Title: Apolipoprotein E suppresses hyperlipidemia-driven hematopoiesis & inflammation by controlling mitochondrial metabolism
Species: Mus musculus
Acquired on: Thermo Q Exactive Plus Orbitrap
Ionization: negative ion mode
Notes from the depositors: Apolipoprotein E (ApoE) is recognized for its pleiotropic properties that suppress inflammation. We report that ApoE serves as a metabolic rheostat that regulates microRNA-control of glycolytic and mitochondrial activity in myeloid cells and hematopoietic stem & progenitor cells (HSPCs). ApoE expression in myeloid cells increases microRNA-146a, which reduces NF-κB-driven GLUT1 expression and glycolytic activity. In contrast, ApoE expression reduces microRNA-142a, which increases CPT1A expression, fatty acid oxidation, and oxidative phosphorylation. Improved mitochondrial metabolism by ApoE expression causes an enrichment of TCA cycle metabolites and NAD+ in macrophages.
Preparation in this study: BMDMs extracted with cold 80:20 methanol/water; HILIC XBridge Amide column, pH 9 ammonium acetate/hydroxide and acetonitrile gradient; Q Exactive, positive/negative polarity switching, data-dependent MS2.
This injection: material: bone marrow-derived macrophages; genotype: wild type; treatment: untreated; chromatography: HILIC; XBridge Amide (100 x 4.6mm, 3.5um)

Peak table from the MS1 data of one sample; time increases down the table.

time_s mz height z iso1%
268 278.0888 7.0e4 - -
268 335.1719 6.7e4 - -
268 322.1148 6.1e4 - -
268 552.7705 6.0e4 - -
269 62.0015 5.9e5 - -
269 61.9907 3.6e5 - -
269 364.8438 2.6e5 - -
269 231.9438 1.1e5 - -
269 99.0088 5.7e4 - -
271 181.0147 6.1e5 1 10
271 114.9364 5.0e5 - -
271 534.7983 1.2e5 - -
271 126.0562 6.7e4 - -
271 518.8246 4.5e4 - -
273 225.9996 9.2e5 - -
273 62.0902 4.0e5 - -
273 61.8865 3.5e5 - -
273 244.9178 9.9e4 - -
273 138.0199 9.5e4 - -
273 180.0419 8.7e4 - -
273 157.9765 7.8e4 - -
273 306.0837 6.8e4 - -
273 269.2125 4.6e4 - -
274 61.9753 6.3e5 - -
274 134.8970 2.2e5 - -
274 223.0252 1.6e5 - -
274 243.5055 9.3e4 - -
274 142.0413 7.4e4 - -
274 232.9799 7.0e4 - -
274 276.0727 5.5e4 - -
274 244.7934 4.8e4 - -
276 91.0303 3.0e5 - -
276 243.8865 2.5e5 - -
276 133.0525 1.5e5 - -
276 189.0407 1.1e5 - -
276 366.8420 8.1e4 - -
276 116.9208 7.8e4 - -
276 305.0826 7.6e4 - -
276 292.0677 5.7e4 - -
276 320.0994 5.4e4 - -
276 151.9133 4.7e4 - -
278 651.7268 8.9e4 - -
278 203.8694 8.5e4 - -
278 467.7935 7.1e4 - -
278 164.9441 6.5e4 - -
278 154.0148 5.2e4 - -
279 115.9208 5.5e5 - -
279 219.0068 4.5e5 - -
279 159.9194 4.4e5 - -
279 175.0615 2.9e5 - -
279 348.8699 2.3e5 - -
279 158.9121 1.9e5 - -
279 221.0040 1.4e5 - -
279 245.8818 9.5e4 - -
279 244.8870 8.6e4 - -
279 300.1819 6.0e4 - -
281 61.9379 5.5e5 - -
281 62.0016 4.7e5 - -
281 247.9177 1.3e5 - -
281 144.0305 1.2e5 - -
281 208.0326 9.0e4 - -
281 245.2968 8.4e4 - -
281 243.1081 7.2e4 - -
281 119.1703 5.8e4 - -
281 245.4964 4.9e4 - -
283 61.9938 2.4e5 - -
283 61.9911 2.0e5 - -
283 299.1506 6.9e4 - -
285 61.9901 7.6e5 - -
285 61.9831 2.2e5 - -
285 223.8726 1.8e5 - -
285 290.0884 9.4e4 - -
285 126.0199 8.6e4 - -
286 62.0389 4.5e5 - -
286 304.0791 4.1e5 - -
286 92.0256 1.6e5 - -
286 135.0202 1.4e5 - -
286 61.9942 1.2e5 - -
286 106.0411 1.0e5 - -
286 336.1307 1.0e5 - -
286 318.1201 7.9e4 - -
286 142.0413 7.4e4 - -
286 279.2332 4.3e4 - -
288 353.0497 5.0e5 1 23
288 114.9364 4.4e5 - -
288 91.0304 3.0e5 - -
288 193.0508 2.6e5 - -
288 105.0459 1.8e5 - -
288 160.9081 7.8e4 - -
290 69.0095 7.0e5 - -
290 125.9003 6.2e5 - -
290 226.0109 6.0e5 1 13
290 306.0235 3.5e5 - -
290 149.9947 2.2e5 - -
290 354.0869 1.5e5 - -
290 82.0302 1.3e5 - -
290 134.8893 1.3e5 - -
290 353.8828 1.2e5 - -
290 298.0605 8.4e4 - -
290 116.0800 8.0e4 - -
